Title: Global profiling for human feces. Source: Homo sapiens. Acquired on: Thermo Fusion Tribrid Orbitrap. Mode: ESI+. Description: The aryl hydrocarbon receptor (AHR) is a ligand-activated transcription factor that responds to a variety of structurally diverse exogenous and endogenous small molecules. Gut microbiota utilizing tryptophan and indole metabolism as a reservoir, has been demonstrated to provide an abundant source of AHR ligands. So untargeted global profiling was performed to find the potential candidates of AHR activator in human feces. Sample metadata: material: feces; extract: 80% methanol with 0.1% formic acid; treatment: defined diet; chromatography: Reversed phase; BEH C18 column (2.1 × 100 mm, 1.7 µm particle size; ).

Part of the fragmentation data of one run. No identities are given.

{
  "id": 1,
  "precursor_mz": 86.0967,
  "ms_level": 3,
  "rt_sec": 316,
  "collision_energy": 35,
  "msms": {"62.154": 100, "67.540": 94}
}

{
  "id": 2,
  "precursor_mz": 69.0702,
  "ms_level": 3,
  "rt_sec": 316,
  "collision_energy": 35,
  "msms": {"50.374": 99, "52.521": 93, "55.665": 98, "55.672": 88, "57.181": 75, "57.463": 94, "57.629": 92, "57.819": 99, "57.841": 100, "59.826": 88, "62.423": 100, "64.787": 94}
}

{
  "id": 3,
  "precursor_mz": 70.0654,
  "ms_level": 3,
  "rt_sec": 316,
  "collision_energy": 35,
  "msms": {"57.395": 5, "70.065": 100}
}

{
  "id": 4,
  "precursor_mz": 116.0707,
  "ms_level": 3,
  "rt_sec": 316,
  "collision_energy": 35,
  "msms": {"70.632": 100, "76.476": 92}
}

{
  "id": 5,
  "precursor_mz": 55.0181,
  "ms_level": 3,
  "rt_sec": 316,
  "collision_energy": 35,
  "msms": {"54.277": 92, "54.724": 91, "55.145": 90, "55.345": 100}
}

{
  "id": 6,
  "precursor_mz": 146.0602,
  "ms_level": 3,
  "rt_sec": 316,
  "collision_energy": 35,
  "msms": {"91.055": 8, "104.090": 3, "106.380": 3, "111.280": 3, "118.065": 4, "128.050": 66, "146.060": 100}
}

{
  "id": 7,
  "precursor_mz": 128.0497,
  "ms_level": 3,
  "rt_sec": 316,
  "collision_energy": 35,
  "msms": {"57.386": 8, "75.024": 17, "77.039": 50, "91.055": 16, "95.049": 28, "101.039": 35, "119.050": 24, "128.050": 100}
}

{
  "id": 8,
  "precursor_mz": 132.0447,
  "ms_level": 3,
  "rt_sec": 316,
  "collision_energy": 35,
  "msms": {"67.663": 44, "104.050": 100, "132.045": 83}
}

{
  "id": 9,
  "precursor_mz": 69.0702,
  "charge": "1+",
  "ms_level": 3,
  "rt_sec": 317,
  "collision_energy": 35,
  "msms": {"50.924": 76, "51.049": 86, "51.428": 95, "51.903": 97, "54.134": 85, "54.580": 90, "56.805": 74, "57.349": 70, "57.686": 86, "59.914": 78, "60.243": 100, "60.675": 83, "62.244": 86}
}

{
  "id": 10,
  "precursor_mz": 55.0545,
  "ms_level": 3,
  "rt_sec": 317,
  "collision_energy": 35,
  "msms": {"51.735": 96, "52.114": 82, "52.416": 89, "53.341": 100}
}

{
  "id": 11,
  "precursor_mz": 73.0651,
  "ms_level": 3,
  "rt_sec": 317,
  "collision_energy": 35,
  "msms": {"52.510": 100}
}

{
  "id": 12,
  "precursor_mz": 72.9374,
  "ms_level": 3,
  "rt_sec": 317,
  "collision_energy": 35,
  "msms": {"55.935": 40, "72.937": 100}
}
